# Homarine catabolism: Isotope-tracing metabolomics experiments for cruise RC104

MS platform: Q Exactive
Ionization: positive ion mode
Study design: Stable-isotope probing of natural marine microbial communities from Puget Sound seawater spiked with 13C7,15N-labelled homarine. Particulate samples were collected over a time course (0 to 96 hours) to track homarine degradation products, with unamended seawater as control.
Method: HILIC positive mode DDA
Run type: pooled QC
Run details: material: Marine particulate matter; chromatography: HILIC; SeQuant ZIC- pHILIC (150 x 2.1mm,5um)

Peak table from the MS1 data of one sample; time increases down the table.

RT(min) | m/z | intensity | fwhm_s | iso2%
13.41 | 89.0795 | 1.1e4 | 37 | -
13.41 | 358.2009 | 1.1e4 | 54 | -
13.41 | 167.0430 | 1.1e4 | 130 | -
13.41 | 329.9639 | 8.9e3 | 51 | -
13.41 | 134.0964 | 8.5e3 | 18 | -
13.43 | 201.0012 | 1.2e4 | 36 | -
13.43 | 145.9342 | 1.1e4 | 49 | -
13.46 | 261.1555 | 3.9e4 | 15 | -
13.46 | 206.9339 | 8.7e3 | 63 | -
13.48 | 97.0400 | 8.9e3 | 12 | -
13.50 | 84.0118 | 6.0e4 | 12 | -
13.50 | 253.9520 | 1.1e4 | 14 | -
13.50 | 229.1990 | 9.6e3 | 32 | -
13.52 | 558.9172 | 1.1e4 | 109 | -
13.52 | 353.9809 | 8.3e3 | 11 | -
13.55 | 232.9835 | 3.0e4 | 114 | -
13.55 | 158.1539 | 8.3e3 | 41 | -
13.57 | 142.0263 | 2.7e4 | 27 | -
13.57 | 112.0508 | 1.0e4 | 47 | -
13.57 | 183.0324 | 1.0e4 | 95 | -
13.57 | 315.0033 | 9.3e3 | 69 | -
13.57 | 468.9048 | 8.6e3 | 10 | -
13.59 | 142.0480 | 1.8e4 | 63 | -
13.59 | 123.3943 | 1.4e4 | 23 | -
13.59 | 324.0589 | 9.2e3 | 18 | -
13.59 | 164.6117 | 9.1e3 | 35 | -
13.62 | 149.0134 | 8.5e3 | 25 | -
13.62 | 286.9852 | 8.1e3 | 66 | -
13.64 | 236.9530 | 1.2e4 | 97 | -
13.64 | 524.8962 | 1.1e4 | 79 | -
13.64 | 163.5244 | 1.1e4 | 114 | -
13.64 | 240.9854 | 9.6e3 | 60 | -
13.64 | 663.8605 | 9.5e3 | 47 | -
13.64 | 165.0303 | 8.6e3 | 21 | -
13.64 | 330.9750 | 8.1e3 | 14 | -
13.64 | 77.0392 | 7.9e3 | 18 | -
13.67 | 522.2023 | 1.3e4 | 32 | -
13.67 | 350.0165 | 8.1e3 | 46 | -
13.67 | 242.9956 | 8.0e3 | 49 | -
13.69 | 412.9470 | 2.1e4 | 117 | -
13.69 | 517.8908 | 1.4e4 | 57 | -
13.69 | 503.9106 | 1.3e4 | 74 | -
13.69 | 107.0607 | 1.1e4 | 7 | -
13.69 | 187.1440 | 9.5e3 | 18 | -
13.69 | 84.0449 | 8.6e3 | 25 | -
13.69 | 99.0556 | 8.3e3 | 60 | -
13.71 | 132.1019 | 4.7e4 | 6 | -
13.71 | 284.1965 | 3.2e4 | 189 | -
13.71 | 252.1438 | 2.8e4 | 11 | -
13.71 | 157.9793 | 2.8e4 | 142 | -
13.71 | 76.0763 | 2.6e4 | 7 | -
13.71 | 117.1137 | 2.4e4 | 7 | -
13.71 | 273.1264 | 1.8e4 | 7 | -
13.71 | 280.9986 | 1.2e4 | 113 | -
13.71 | 103.0869 | 9.3e3 | 36 | -
13.71 | 215.1455 | 9.3e3 | 10 | -
13.71 | 375.1157 | 8.8e3 | 65 | -
13.71 | 324.2164 | 8.8e3 | 12 | -
13.74 | 239.9639 | 2.1e4 | 104 | -
13.74 | 345.9414 | 1.4e4 | 35 | -
13.74 | 225.9839 | 1.1e4 | 54 | -
13.74 | 162.9289 | 9.8e3 | 51 | -
13.74 | 176.0253 | 9.3e3 | 24 | -
13.76 | 186.1851 | 9.7e3 | 67 | -
13.79 | 280.1157 | 1.8e4 | 16 | -
13.79 | 83.0176 | 9.4e3 | 65 | -
13.79 | 454.9602 | 8.6e3 | 58 | -
13.79 | 261.9459 | 8.4e3 | 39 | -
13.81 | 95.0495 | 4.3e4 | 14 | -
13.81 | 353.9806 | 8.5e3 | 13 | -
13.83 | 307.9560 | 1.8e4 | 104 | -
13.83 | 649.8815 | 1.1e4 | 81 | -
13.83 | 120.0326 | 8.8e3 | 19 | -
13.85 | 126.0315 | 8.5e3 | 43 | -
13.85 | 117.1023 | 8.4e3 | 29 | -
13.88 | 253.9645 | 2.9e4 | 106 | -
13.88 | 164.6117 | 9.2e3 | 39 | -
13.90 | 138.9687 | 1.1e4 | 63 | -
13.90 | 354.9773 | 1.0e4 | 105 | -
13.90 | 309.9535 | 8.4e3 | 35 | -
13.92 | 99.9877 | 1.1e4 | 188 | -
13.92 | 308.9901 | 1.1e4 | 120 | -
13.92 | 500.9474 | 1.0e4 | 32 | -
13.94 | 498.9499 | 2.1e4 | 11 | -
13.94 | 259.0079 | 1.3e4 | 52 | -
13.94 | 543.9406 | 1.1e4 | 37 | -
13.94 | 229.9497 | 1.1e4 | 77 | -
13.94 | 295.9777 | 8.8e3 | 8 | -
13.94 | 197.9947 | 8.5e3 | 12 | -
13.94 | 283.9537 | 8.4e3 | 43 | -
13.94 | 304.9927 | 7.9e3 | 21 | -
13.97 | 84.0118 | 5.0e4 | 22 | -
13.97 | 95.0495 | 4.3e4 | 11 | -
13.97 | 173.9923 | 2.8e4 | 116 | -
13.97 | 267.9761 | 2.5e4 | 120 | -
13.97 | 130.9328 | 1.8e4 | 64 | -
13.97 | 154.9476 | 1.6e4 | 61 | -
13.97 | 415.9811 | 1.1e4 | 101 | -
13.97 | 123.0659 | 1.0e4 | 28 | -
13.97 | 434.9292 | 8.3e3 | 40 | -
13.99 | 113.0711 | 8.6e3 | 26 | -
14.01 | 179.9966 | 2.1e4 | 83 | -
14.01 | 254.9654 | 1.1e4 | 73 | -
14.03 | 171.9592 | 3.6e4 | 153 | -
14.03 | 183.0784 | 8.7e3 | 55 | -
14.06 | 239.9846 | 3.6e4 | 120 | -
14.06 | 123.0652 | 1.1e4 | 55 | -
14.06 | 169.0469 | 8.6e3 | 25 | -
14.08 | 84.0118 | 5.4e4 | 32 | -
14.08 | 233.9803 | 3.4e4 | 181 | -
14.08 | 496.9170 | 2.5e4 | 110 | -
14.08 | 220.9194 | 1.0e4 | 53 | -
14.08 | 160.0226 | 9.9e3 | 71 | -
14.08 | 663.8603 | 9.0e3 | 37 | -
14.08 | 181.1625 | 8.4e3 | 38 | -
14.11 | 195.9742 | 4.8e4 | 113 | -
14.11 | 223.0207 | 1.6e4 | 21 | -
14.11 | 223.0500 | 1.1e4 | 143 | -
14.11 | 390.9392 | 9.7e3 | 81 | -
14.11 | 747.8304 | 8.3e3 | 42 | -
14.13 | 219.9891 | 1.5e4 | 110 | -
14.13 | 198.0116 | 1.4e4 | 25 | -
14.13 | 512.8945 | 1.0e4 | 96 | -
14.13 | 358.2008 | 8.9e3 | 50 | -
14.13 | 117.1136 | 8.5e3 | 21 | -
14.13 | 109.0763 | 8.0e3 | 56 | -
14.16 | 240.9979 | 4.8e4 | 184 | -
14.16 | 120.9724 | 2.9e4 | 111 | -
14.16 | 368.9574 | 1.2e4 | 63 | -
14.16 | 111.5410 | 1.0e4 | 21 | -
14.16 | 186.9439 | 9.9e3 | 57 | -
14.16 | 312.0159 | 8.2e3 | 14 | -
14.16 | 642.8869 | 8.0e3 | 35 | -
14.18 | 238.9878 | 2.7e4 | 114 | -
14.18 | 123.0151 | 1.1e4 | 35 | -
14.18 | 352.2590 | 1.0e4 | 35 | -
14.18 | 524.8962 | 9.3e3 | 21 | -
14.18 | 83.0393 | 8.6e3 | 20 | -
14.18 | 499.9507 | 8.4e3 | 17 | -
14.18 | 181.9942 | 8.3e3 | 40 | -
14.20 | 160.0123 | 1.6e4 | 71 | -
14.20 | 303.9587 | 1.2e4 | 34 | -
14.20 | 114.9555 | 1.2e4 | 88 | -
14.20 | 498.9143 | 1.2e4 | 110 | -
14.20 | 159.0158 | 9.5e3 | 75 | -
14.20 | 518.8921 | 8.8e3 | 19 | -
14.20 | 255.9621 | 8.5e3 | 60 | -
14.22 | 190.9562 | 2.1e4 | 71 | -
14.22 | 261.9458 | 1.1e4 | 9 | -
14.22 | 374.9617 | 9.8e3 | 32 | -
14.25 | 648.8840 | 9.6e3 | 48 | -
14.25 | 95.0859 | 7.9e3 | 17 | -
14.27 | 127.0866 | 1.6e4 | 84 | -
14.27 | 384.4024 | 1.0e4 | 87 | -
14.27 | 269.9737 | 7.8e3 | 60 | -
14.27 | 89.0602 | 7.7e3 | 14 | -
14.29 | 95.0495 | 4.7e4 | 32 | -
14.29 | 118.0351 | 3.7e4 | 165 | -
14.29 | 123.3942 | 1.5e4 | 19 | -
14.29 | 136.9708 | 1.3e4 | 63 | -
14.29 | 212.9382 | 1.3e4 | 57 | -
14.29 | 503.9105 | 9.7e3 | 25 | -
14.29 | 345.9155 | 9.7e3 | 22 | -
14.29 | 224.9871 | 9.4e3 | 47 | -
14.29 | 436.3416 | 8.7e3 | 46 | -
14.29 | 301.9516 | 8.5e3 | 56 | -
14.32 | 278.0633 | 1.1e4 | 21 | -
14.32 | 186.9608 | 9.4e3 | 82 | -
14.32 | 97.0400 | 9.1e3 | 47 | -
14.34 | 414.9801 | 2.3e4 | 181 | -
14.34 | 142.0480 | 1.6e4 | 14 | -
14.34 | 346.9495 | 1.4e4 | 26 | -
14.34 | 525.8929 | 9.7e3 | 45 | -
14.34 | 330.9749 | 7.7e3 | 25 | -
14.37 | 523.8956 | 1.9e4 | 8 | -
14.37 | 183.0348 | 1.3e4 | 14 | -
14.37 | 311.9658 | 1.2e4 | 47 | -
14.37 | 290.2685 | 1.0e4 | 19 | -
14.37 | 88.0892 | 9.8e3 | 19 | -
14.37 | 409.9839 | 9.1e3 | 120 | -
14.37 | 243.0163 | 9.0e3 | 100 | -
14.37 | 138.0548 | 8.5e3 | 15 | -
14.37 | 222.0572 | 8.2e3 | 17 | -
14.39 | 96.9577 | 2.0e4 | 111 | -
14.39 | 76.0763 | 9.4e3 | 8 | -
14.39 | 149.0134 | 8.0e3 | 18 | -
14.41 | 132.9659 | 9.9e3 | 22 | -
14.41 | 168.0253 | 8.0e3 | 33 | -
14.43 | 117.1024 | 8.3e3 | 15 | -
14.43 | 252.1438 | 7.7e3 | 19 | -
14.45 | 282.9693 | 2.9e4 | 5 | -
14.45 | 349.9677 | 1.5e4 | 10 | -
14.45 | 73.0403 | 7.9e3 | 43 | -
14.48 | 242.9769 | 2.8e4 | 11 | -
14.48 | 240.9563 | 1.7e4 | 10 | -
14.48 | 286.0008 | 1.5e4 | 23 | -
14.48 | 142.9384 | 1.3e4 | 8 | -
14.48 | 260.9875 | 1.0e4 | 14 | -
14.48 | 101.0349 | 7.9e3 | 21 | -
14.48 | 343.9706 | 7.9e3 | 10 | -
